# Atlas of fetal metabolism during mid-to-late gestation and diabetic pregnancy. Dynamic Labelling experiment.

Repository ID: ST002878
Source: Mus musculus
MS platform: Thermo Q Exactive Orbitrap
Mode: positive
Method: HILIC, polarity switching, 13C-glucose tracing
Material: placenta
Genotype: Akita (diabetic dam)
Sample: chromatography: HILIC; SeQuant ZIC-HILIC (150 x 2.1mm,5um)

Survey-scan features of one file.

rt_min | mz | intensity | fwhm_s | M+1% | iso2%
0.23 | 306.9059 | 5.0e3 | 37 | - | -
0.35 | 112.1251 | 6.9e3 | 27 | - | -
0.35 | 424.3611 | 2.3e3 | 34 | - | -
0.41 | 144.0652 | 2.3e3 | 68 | - | -
0.41 | 134.0597 | 1.9e3 | 31 | - | -
0.46 | 112.1082 | 4.4e4 | 34 | - | -
0.46 | 152.1065 | 2.7e3 | 68 | - | -
0.46 | 375.1874 | 2.6e3 | 68 | - | -
0.46 | 279.1001 | 2.3e3 | 27 | - | -
0.52 | 308.8490 | 2.6e3 | 61 | - | -
0.52 | 224.1271 | 1.9e3 | 27 | - | -
0.58 | 126.1104 | 3.0e3 | 37 | - | -
0.58 | 199.0959 | 2.7e3 | 71 | - | -
0.58 | 504.8023 | 2.2e3 | 34 | - | -
0.58 | 200.2003 | 2.2e3 | 13 | - | -
0.58 | 113.1195 | 2.2e3 | 34 | - | -
0.58 | 181.1581 | 2.0e3 | 24 | - | -
0.63 | 292.8751 | 1.7e4 | 71 | - | -
0.63 | 294.8721 | 5.7e3 | 71 | - | -
0.63 | 141.1382 | 3.2e3 | 71 | - | -
0.63 | 400.8360 | 2.9e3 | 31 | - | -
0.63 | 264.1583 | 2.3e3 | 41 | - | -
0.63 | 140.0814 | 2.2e3 | 21 | - | -
0.69 | 112.1083 | 4.4e4 | 37 | - | -
0.69 | 90.0916 | 4.3e4 | 51 | - | -
0.69 | 286.2729 | 3.5e3 | 54 | - | -
0.69 | 334.8644 | 3.5e3 | 64 | - | -
0.69 | 118.0683 | 2.3e3 | 71 | - | -
0.69 | 376.8564 | 2.2e3 | 30 | - | -
0.69 | 154.0528 | 2.1e3 | 24 | - | -
0.74 | 144.9817 | 4.0e4 | 20 | - | -
0.74 | 228.9009 | 3.5e3 | 64 | - | -
0.81 | 352.8304 | 4.8e3 | 54 | - | -
0.81 | 286.8590 | 4.4e3 | 58 | - | -
0.81 | 438.3768 | 3.0e3 | 71 | - | -
0.81 | 610.1810 | 2.5e3 | 24 | - | -
0.81 | 227.1385 | 2.4e3 | 17 | - | -
0.81 | 432.2359 | 2.3e3 | 24 | - | -
0.81 | 131.0813 | 2.1e3 | 31 | - | -
0.81 | 570.4548 | 2.0e3 | 17 | - | -
0.86 | 104.0707 | 8.2e4 | 47 | - | -
0.86 | 136.0212 | 3.7e4 | 38 | - | -
0.86 | 269.9903 | 4.1e3 | 61 | - | -
0.86 | 148.0341 | 3.5e3 | 58 | - | -
0.86 | 253.1788 | 3.0e3 | 78 | - | -
0.86 | 229.1985 | 2.6e3 | 54 | - | -
0.86 | 137.0593 | 2.4e3 | 30 | - | -
0.86 | 85.0651 | 2.3e3 | 41 | - | -
0.86 | 244.8698 | 2.3e3 | 31 | - | -
0.86 | 237.1841 | 2.1e3 | 44 | - | -
0.86 | 209.1279 | 2.0e3 | 61 | - | -
0.91 | 80.9482 | 1.4e4 | 54 | - | -
0.91 | 140.9587 | 7.2e3 | 67 | - | -
0.91 | 284.8621 | 6.5e3 | 51 | - | -
0.91 | 294.0315 | 4.3e3 | 58 | - | -
0.91 | 390.8259 | 4.2e3 | 48 | - | -
0.91 | 178.8985 | 4.1e3 | 41 | - | -
0.91 | 146.0807 | 3.2e3 | 34 | - | -
0.91 | 275.2570 | 2.7e3 | 44 | - | -
0.91 | 419.9797 | 2.5e3 | 37 | - | -
0.91 | 375.9540 | 2.3e3 | 58 | - | -
0.91 | 207.1737 | 2.1e3 | 20 | - | -
0.91 | 210.9620 | 1.9e3 | 37 | - | -
0.91 | 179.1426 | 1.9e3 | 23 | - | -
0.97 | 292.0344 | 1.1e4 | 54 | - | -
0.97 | 350.8336 | 5.5e3 | 58 | - | -
0.97 | 155.0810 | 3.3e3 | 75 | - | -
0.97 | 173.0917 | 2.3e3 | 58 | - | -
0.97 | 382.8751 | 1.8e3 | 30 | - | -
1.03 | 456.7972 | 3.3e3 | 41 | - | -
1.03 | 349.9928 | 3.2e3 | 41 | - | -
1.03 | 342.8826 | 2.3e3 | 44 | - | -
1.03 | 304.8872 | 2.0e3 | 27 | - | -
1.08 | 314.0162 | 5.0e3 | 61 | - | -
1.08 | 163.0384 | 2.5e3 | 37 | - | -
1.08 | 445.1629 | 2.3e3 | 68 | - | -
1.08 | 252.9964 | 2.3e3 | 71 | - | -
1.08 | 316.0132 | 2.1e3 | 37 | - | -
1.08 | 174.1120 | 1.7e3 | 30 | - | -
1.14 | 112.1087 | 3.9e4 | 24 | - | -
1.14 | 392.8226 | 2.9e3 | 41 | - | -
1.14 | 227.1267 | 2.5e3 | 27 | - | -
1.14 | 170.1283 | 2.1e3 | 17 | - | -
1.14 | 153.0654 | 1.8e3 | 17 | - | -
1.20 | 112.1081 | 4.2e4 | 57 | - | -
1.20 | 82.9453 | 5.4e3 | 58 | - | -
1.20 | 302.8903 | 4.7e3 | 61 | - | -
1.20 | 186.9116 | 3.6e3 | 58 | - | -
1.20 | 364.8643 | 2.9e3 | 58 | - | -
1.20 | 138.0169 | 1.8e3 | 27 | - | -
1.25 | 181.1582 | 2.9e3 | 17 | - | -
1.25 | 278.9019 | 2.5e3 | 51 | - | -
1.25 | 184.9194 | 2.4e3 | 30 | - | -
1.25 | 171.1198 | 2.3e3 | 30 | - | -
1.25 | 206.0663 | 2.3e3 | 51 | - | -
1.25 | 177.0905 | 2.1e3 | 20 | - | -
1.25 | 114.1125 | 2.1e3 | 27 | - | -
1.31 | 366.8723 | 3.7e3 | 24 | - | -
1.31 | 129.1272 | 2.0e3 | 34 | - | -
1.36 | 112.1223 | 3.6e3 | 13 | - | -
1.36 | 119.0684 | 2.3e3 | 37 | - | -
1.36 | 318.8989 | 2.2e3 | 27 | - | -
1.42 | 241.2154 | 3.7e3 | 40 | - | -
1.48 | 90.0916 | 4.0e4 | 33 | - | -
1.58 | 250.0501 | 5.2e4 | 12 | - | -
1.58 | 193.0943 | 5.1e4 | 12 | - | -
1.63 | 299.2571 | 7.9e4 | 9 | - | -
1.63 | 144.9818 | 4.4e4 | 26 | - | -
1.74 | 205.0855 | 9.6e4 | 27 | - | -
1.88 | 86.9511 | 7.1e4 | 21 | - | -
1.93 | 85.0258 | 8.1e4 | 12 | - | -
1.93 | 89.0599 | 7.3e4 | 12 | - | -
1.93 | 169.0855 | 5.9e4 | 19 | - | -
1.98 | 647.4559 | 9.5e4 | 15 | - | -
1.98 | 182.1172 | 5.1e4 | 9 | - | -
1.98 | 365.2055 | 5.0e4 | 144 | - | -
1.98 | 72.0811 | 3.4e4 | 16 | - | -
2.03 | 104.0530 | 7.2e4 | 13 | - | -
2.03 | 202.1433 | 4.9e4 | 12 | - | -
2.03 | 186.1120 | 4.6e4 | 9 | - | -
2.03 | 383.2160 | 4.4e4 | 147 | - | -
2.03 | 216.1225 | 4.3e4 | 16 | - | -
2.03 | 83.0859 | 3.6e4 | 12 | - | -
2.03 | 261.1202 | 2.4e4 | 13 | - | -
2.08 | 99.0555 | 9.9e4 | 13 | - | -
2.08 | 88.0760 | 9.9e4 | 189 | - | -
2.08 | 190.1069 | 9.7e4 | 19 | - | -
2.08 | 167.1062 | 9.0e4 | 16 | - | -
2.08 | 282.1417 | 8.7e4 | 10 | - | -
2.08 | 156.1016 | 8.2e4 | 22 | - | -
2.08 | 152.0703 | 7.8e4 | 19 | - | -
2.08 | 136.0754 | 7.8e4 | 10 | - | -
2.08 | 226.1431 | 7.7e4 | 12 | - | -
2.08 | 116.0706 | 7.3e4 | 13 | - | -
2.08 | 193.0943 | 6.6e4 | 29 | - | -
2.08 | 202.1796 | 6.0e4 | 35 | - | -
2.08 | 124.0868 | 6.0e4 | 10 | - | -
2.08 | 172.0964 | 5.0e4 | 16 | - | -
2.08 | 135.1013 | 3.9e4 | 153 | - | -
2.08 | 213.1229 | 3.4e4 | 10 | - | -
2.08 | 120.0654 | 3.3e4 | 10 | - | -
2.08 | 154.0859 | 2.8e4 | 13 | - | -
2.08 | 213.0936 | 2.8e4 | 23 | - | -
2.08 | 110.0966 | 1.8e4 | 59 | - | -
2.14 | 125.1071 | 2.5e4 | 141 | - | -
2.19 | 144.9270 | 5.3e4 | 105 | - | -
2.19 | 141.1131 | 3.5e4 | 79 | - | -
2.19 | 115.0947 | 2.9e4 | 23 | - | -
2.19 | 212.0323 | 2.7e4 | 88 | - | -
2.19 | 84.0811 | 1.1e4 | 16 | - | -
2.19 | 143.0392 | 1.0e4 | 23 | - | -
2.19 | 124.0426 | 8.0e3 | 13 | - | -
2.24 | 112.1078 | 2.8e4 | 19 | - | -
2.24 | 211.1688 | 6.3e3 | 16 | - | -
2.30 | 134.0808 | 3.2e4 | 29 | - | -
2.30 | 198.0521 | 2.4e4 | 13 | - | -
2.30 | 197.0891 | 1.8e4 | 19 | - | -
2.30 | 292.0345 | 1.2e4 | 29 | - | -
2.30 | 220.1084 | 1.2e4 | 16 | - | -
2.30 | 329.0037 | 7.3e3 | 108 | - | -
2.30 | 284.8622 | 5.3e3 | 20 | - | -
2.35 | 208.1537 | 3.9e4 | 36 | - | -
2.35 | 102.0914 | 3.4e4 | 153 | - | -
2.35 | 213.0839 | 2.3e4 | 46 | - | -
2.35 | 157.0856 | 7.1e3 | 23 | - | -
2.35 | 94.0653 | 6.3e3 | 85 | - | -
2.35 | 220.1815 | 6.0e3 | 56 | - | -
2.35 | 144.1379 | 4.9e3 | 13 | - | -
2.41 | 169.0604 | 2.2e4 | 46 | - | -
2.41 | 269.2213 | 1.2e4 | 16 | - | -
2.41 | 140.9586 | 8.5e3 | 33 | - | -
2.41 | 191.1021 | 7.3e3 | 13 | - | -
2.41 | 243.0945 | 5.1e3 | 20 | - | -
2.46 | 136.0614 | 4.9e4 | 26 | - | -
2.46 | 146.9799 | 4.5e4 | 79 | - | -
2.46 | 121.9660 | 1.5e4 | 26 | - | -
2.46 | 296.0977 | 1.4e4 | 20 | - | -
2.46 | 103.9557 | 9.9e3 | 30 | - | -
2.46 | 254.1101 | 7.2e3 | 49 | - | -
2.46 | 314.0160 | 6.3e3 | 20 | - | -
2.52 | 183.0735 | 4.4e4 | 29 | - | -
2.52 | 124.0867 | 3.7e4 | 20 | - | -
2.52 | 161.0916 | 3.4e4 | 30 | - | -
2.52 | 113.1090 | 1.7e4 | 46 | - | -
2.52 | 227.1998 | 5.2e3 | 36 | - | -
2.52 | 89.0713 | 4.3e3 | 23 | - | -
2.57 | 123.0495 | 6.4e4 | 20 | - | -
2.57 | 130.0860 | 4.2e4 | 49 | - | -
2.57 | 221.1690 | 2.6e4 | 23 | 33 | -
2.57 | 302.3040 | 2.0e4 | 23 | - | -
2.57 | 285.2889 | 9.2e3 | 20 | - | -
2.57 | 155.0810 | 6.6e3 | 69 | - | -
2.63 | 125.0706 | 4.5e4 | 30 | - | -
2.63 | 123.0624 | 3.0e4 | 17 | - | -
2.63 | 123.0401 | 2.2e4 | 17 | - | -
2.63 | 123.0453 | 1.7e4 | 17 | - | -
2.63 | 240.0946 | 1.1e4 | 46 | - | -
2.63 | 199.0684 | 9.2e3 | 23 | - | -
2.63 | 125.0820 | 8.5e3 | 49 | - | -
2.63 | 304.8982 | 8.5e3 | 105 | - | -
2.63 | 123.9641 | 6.2e3 | 33 | - | -
2.63 | 115.0503 | 5.9e3 | 30 | - | -
2.68 | 127.0499 | 3.5e4 | 33 | - | -
2.68 | 119.0603 | 2.7e4 | 17 | - | -
2.68 | 120.0655 | 2.7e4 | 30 | - | -
2.68 | 170.0919 | 2.6e4 | 33 | - | -
2.68 | 154.0494 | 2.5e4 | 27 | - | -
2.68 | 112.1173 | 1.8e4 | 118 | - | -
2.68 | 80.0498 | 1.7e4 | 23 | - | -
2.68 | 79.0415 | 1.4e4 | 17 | - | -
2.68 | 112.0991 | 5.9e3 | 105 | - | -
2.68 | 128.1431 | 5.9e3 | 59 | - | -
2.68 | 316.1869 | 4.6e3 | 33 | - | -
2.74 | 112.1079 | 4.6e4 | 27 | - | -
2.74 | 220.1315 | 2.8e4 | 33 | - | -
2.74 | 113.1091 | 2.1e4 | 33 | - | -
2.74 | 136.0387 | 1.7e4 | 23 | - | -
2.74 | 96.0446 | 1.3e4 | 23 | - | -
2.74 | 97.0398 | 1.1e4 | 27 | - | -
2.74 | 175.0473 | 8.3e3 | 17 | - | -
2.74 | 111.0918 | 5.8e3 | 102 | - | -
2.74 | 141.1019 | 5.1e3 | 23 | - | -
2.74 | 123.0909 | 4.8e3 | 30 | - | -
2.79 | 124.0390 | 1.7e4 | 43 | - | -
2.79 | 110.0714 | 1.2e4 | 49 | - | -
2.79 | 122.0600 | 8.8e3 | 88 | - | -
2.79 | 227.1131 | 7.5e3 | 53 | - | -
2.79 | 252.1079 | 7.3e3 | 20 | - | -
2.79 | 226.0887 | 6.8e3 | 37 | - | -
2.79 | 206.0806 | 6.7e3 | 17 | - | -
2.79 | 366.8725 | 5.1e3 | 36 | - | -
2.79 | 89.0793 | 4.9e3 | 56 | - | -
2.79 | 462.1445 | 4.8e3 | 33 | - | -
2.85 | 318.2988 | 2.9e4 | 20 | - | -
2.85 | 250.0924 | 2.3e4 | 20 | - | -
2.85 | 169.0576 | 1.6e4 | 20 | - | -
2.85 | 296.0502 | 1.1e4 | 43 | - | -
2.85 | 317.9958 | 6.7e3 | 65 | - | -
2.85 | 199.1071 | 6.4e3 | 36 | - | -
2.85 | 406.2011 | 6.3e3 | 66 | - | -
2.85 | 262.1427 | 4.4e3 | 26 | - | -
2.91 | 134.0597 | 8.5e4 | 13 | - | -
2.91 | 150.0545 | 7.3e4 | 27 | - | -
2.91 | 88.0218 | 4.8e4 | 30 | - | -
2.91 | 112.1154 | 3.5e4 | 141 | - | -
2.91 | 220.1316 | 2.9e4 | 13 | - | -
2.91 | 147.0759 | 2.4e4 | 27 | - | -
2.91 | 187.0959 | 1.7e4 | 49 | - | -
2.91 | 362.0214 | 7.3e3 | 33 | - | -
2.91 | 157.0856 | 5.8e3 | 68 | - | -
2.91 | 87.0556 | 5.6e3 | 102 | - | -
2.91 | 401.2456 | 5.0e3 | 33 | - | -
2.91 | 270.1050 | 4.9e3 | 37 | - | -
2.91 | 103.0866 | 4.7e3 | 37 | - | -
2.91 | 140.0813 | 4.4e3 | 23 | - | -
2.96 | 280.1532 | 4.7e4 | 46 | 16 | -
2.96 | 254.1163 | 3.5e4 | 23 | - | -
2.96 | 248.1272 | 2.1e4 | 26 | - | -
2.96 | 300.1793 | 1.9e4 | 53 | - | -
2.96 | 128.0703 | 1.2e4 | 66 | - | -
2.96 | 247.1668 | 9.3e3 | 46 | - | -
2.96 | 290.1585 | 7.5e3 | 33 | - | -
2.96 | 270.1324 | 6.3e3 | 19 | - | -
2.96 | 178.0528 | 6.3e3 | 33 | - | -
2.96 | 182.0477 | 6.3e3 | 26 | - | -
2.96 | 151.0749 | 5.7e3 | 52 | - | -
2.96 | 170.0807 | 5.5e3 | 29 | - | -
2.96 | 250.9990 | 4.9e3 | 23 | - | -
2.96 | 288.8953 | 4.5e3 | 20 | - | -
2.96 | 167.0811 | 4.4e3 | 20 | - | -
3.02 | 142.0859 | 9.1e4 | 29 | 8 | -
3.02 | 234.9170 | 5.7e4 | 79 | - | -
3.02 | 95.0606 | 4.1e4 | 101 | - | -
3.02 | 132.0652 | 3.5e4 | 49 | - | -
3.02 | 85.0278 | 2.9e4 | 39 | - | -
3.02 | 171.0759 | 2.9e4 | 36 | - | -
3.02 | 168.9455 | 2.7e4 | 75 | - | -
3.02 | 246.1136 | 2.6e4 | 62 | - | -
3.02 | 154.0607 | 2.1e4 | 23 | - | -
3.02 | 324.0902 | 1.6e4 | 36 | - | -
3.02 | 232.1638 | 1.4e4 | 29 | - | -
3.02 | 266.9135 | 1.4e4 | 75 | - | -
3.02 | 109.0318 | 1.1e4 | 16 | - | -
3.02 | 206.0475 | 1.1e4 | 33 | - | -
3.02 | 380.8728 | 8.5e3 | 36 | - | -
3.02 | 221.1151 | 8.3e3 | 56 | - | -
3.02 | 245.1171 | 7.9e3 | 23 | - | -
3.02 | 116.0341 | 7.1e3 | 49 | - | -
3.02 | 212.1088 | 6.4e3 | 29 | - | -
3.02 | 214.0637 | 6.4e3 | 33 | - | -
3.02 | 446.8441 | 5.7e3 | 36 | - | -
3.02 | 357.9880 | 5.5e3 | 16 | - | -
3.02 | 306.9057 | 5.4e3 | 16 | - | -
3.02 | 71.0487 | 5.3e3 | 23 | - | -
3.02 | 209.1531 | 5.1e3 | 33 | - | -
3.02 | 213.1842 | 5.0e3 | 26 | - | -
3.02 | 224.1272 | 4.6e3 | 19 | - | -
3.07 | 244.1535 | 9.0e4 | 40 | 13 | 15
3.07 | 184.0963 | 5.3e4 | 26 | - | -
3.07 | 90.0552 | 4.9e4 | 36 | - | -
3.07 | 206.1170 | 3.4e4 | 29 | - | -
3.07 | 255.1442 | 2.6e4 | 26 | - | -
3.07 | 215.0477 | 2.5e4 | 36 | - | -
3.07 | 288.1793 | 1.8e4 | 43 | - | -
3.07 | 290.1949 | 1.6e4 | 36 | - | -
3.07 | 264.0809 | 1.6e4 | 59 | - | -
3.07 | 273.0446 | 1.5e4 | 19 | - | -
3.07 | 245.0945 | 1.3e4 | 33 | - | -
3.07 | 200.0911 | 1.2e4 | 39 | - | -
3.07 | 258.0729 | 1.2e4 | 23 | - | -
3.07 | 192.0861 | 6.3e3 | 29 | - | -
3.07 | 81.0451 | 5.3e3 | 49 | - | -
3.07 | 228.1031 | 5.0e3 | 13 | - | -
3.07 | 298.1635 | 4.9e3 | 19 | - | -
3.07 | 316.1740 | 4.0e3 | 26 | - | -
3.07 | 326.8800 | 3.9e3 | 29 | - | -
3.12 | 173.0804 | 3.4e4 | 46 | - | -
3.12 | 162.9973 | 3.0e4 | 19 | - | -
3.12 | 239.1017 | 2.6e4 | 23 | - | -
3.12 | 232.1658 | 2.0e4 | 26 | - | -
3.12 | 182.0555 | 2.0e4 | 36 | - | -
3.12 | 205.1179 | 1.6e4 | 36 | - | -
3.12 | 305.0843 | 1.5e4 | 26 | - | -
3.12 | 346.2208 | 1.2e4 | 46 | - | -
3.12 | 220.1083 | 1.1e4 | 16 | - | -
3.12 | 264.1255 | 1.0e4 | 33 | - | -
3.12 | 234.9817 | 9.8e3 | 16 | - | -
3.12 | 238.1064 | 8.3e3 | 30 | - | -
3.12 | 180.0875 | 8.2e3 | 19 | - | -
3.12 | 258.0938 | 7.6e3 | 19 | - | -
3.12 | 313.0369 | 7.2e3 | 13 | - | -
3.12 | 156.9480 | 7.0e3 | 16 | - | -
3.12 | 176.0912 | 6.9e3 | 30 | - | -
3.12 | 174.0755 | 6.7e3 | 59 | - | -
3.12 | 85.0764 | 5.3e3 | 59 | - | -
3.12 | 117.0546 | 5.2e3 | 19 | - | -
3.12 | 136.0866 | 4.3e3 | 39 | - | -
3.17 | 188.0371 | 1.7e4 | 33 | - | -
3.17 | 204.0860 | 1.3e4 | 33 | - | -
3.17 | 283.1023 | 1.1e4 | 26 | - | -
3.17 | 113.0709 | 1.0e4 | 118 | - | -
3.17 | 312.1288 | 9.2e3 | 29 | - | -
3.17 | 377.1437 | 9.2e3 | 26 | - | -
3.23 | 151.0610 | 1.0e5 | 26 | 8 | -
3.23 | 113.0345 | 3.6e4 | 29 | - | -
3.23 | 211.9957 | 1.3e4 | 23 | - | -
3.23 | 253.0924 | 9.0e3 | 26 | - | -
3.23 | 126.0217 | 6.9e3 | 26 | - | -
3.23 | 334.1111 | 6.5e3 | 26 | - | -
3.23 | 251.0534 | 5.6e3 | 23 | - | -
3.23 | 156.0651 | 5.2e3 | 39 | - | -
3.28 | 156.9980 | 1.7e4 | 17 | - | -
3.28 | 631.8009 | 1.1e4 | 20 | - | -
3.28 | 278.1845 | 9.8e3 | 46 | - | -
3.28 | 115.0583 | 5.6e3 | 33 | - | -
3.28 | 663.4504 | 4.7e3 | 29 | - | -
3.28 | 130.0649 | 4.3e3 | 33 | - | -
3.28 | 276.1431 | 3.5e3 | 26 | - | -
3.34 | 103.0543 | 8.4e4 | 13 | - | -
3.34 | 319.1639 | 5.7e4 | 39 | 19 | -
3.34 | 160.1328 | 3.3e4 | 29 | - | -
3.34 | 310.1636 | 3.0e4 | 42 | 21 | -
3.34 | 146.0807 | 9.3e3 | 85 | - | -
3.34 | 209.0591 | 4.8e3 | 32 | - | -
3.39 | 131.0487 | 2.4e4 | 36 | - | -
3.39 | 180.0320 | 6.8e3 | 20 | - | -
3.39 | 316.0130 | 6.5e3 | 39 | - | -
3.39 | 72.0449 | 5.6e3 | 66 | - | -
3.39 | 165.0906 | 5.0e3 | 68 | - | -
3.39 | 356.0053 | 4.9e3 | 13 | - | -
3.39 | 213.1591 | 4.1e3 | 29 | - | -
3.45 | 114.0549 | 9.2e4 | 46 | - | -
3.45 | 96.0786 | 3.6e3 | 26 | - | -
3.50 | 256.1169 | 9.2e4 | 42 | 14 | -
3.50 | 274.1638 | 5.9e4 | 62 | 14 | -
3.50 | 214.1431 | 1.1e4 | 39 | - | -
3.50 | 257.1126 | 1.0e4 | 30 | - | -
3.50 | 302.1584 | 9.7e3 | 49 | - | -
3.50 | 224.0731 | 9.0e3 | 26 | - | -
3.50 | 258.1075 | 7.8e3 | 26 | - | -
3.50 | 229.1174 | 7.5e3 | 76 | - | -
3.50 | 260.1482 | 7.4e3 | 46 | - | -
3.50 | 228.1335 | 7.1e3 | 36 | - | -
3.50 | 275.1089 | 6.4e3 | 20 | - | -
3.50 | 280.0892 | 5.7e3 | 16 | - | -
3.50 | 278.9680 | 4.6e3 | 13 | - | -
3.56 | 328.0947 | 2.8e4 | 16 | - | -
3.56 | 164.0371 | 7.8e3 | 23 | - | -
3.56 | 254.1102 | 5.7e3 | 13 | - | -
3.56 | 186.1119 | 4.1e3 | 26 | - | -
3.56 | 97.0763 | 4.1e3 | 33 | - | -
3.61 | 139.0498 | 2.9e4 | 26 | - | -
3.61 | 85.0277 | 1.9e4 | 36 | - | -
3.61 | 139.0420 | 1.5e4 | 19 | - | -
3.61 | 140.9586 | 8.6e3 | 52 | - | -
3.61 | 218.9357 | 5.7e3 | 23 | - | -
3.61 | 227.1998 | 5.4e3 | 33 | - | -
3.61 | 215.1018 | 5.2e3 | 39 | - | -
3.61 | 135.0025 | 5.0e3 | 20 | - | -
3.61 | 226.9038 | 4.8e3 | 26 | - | -
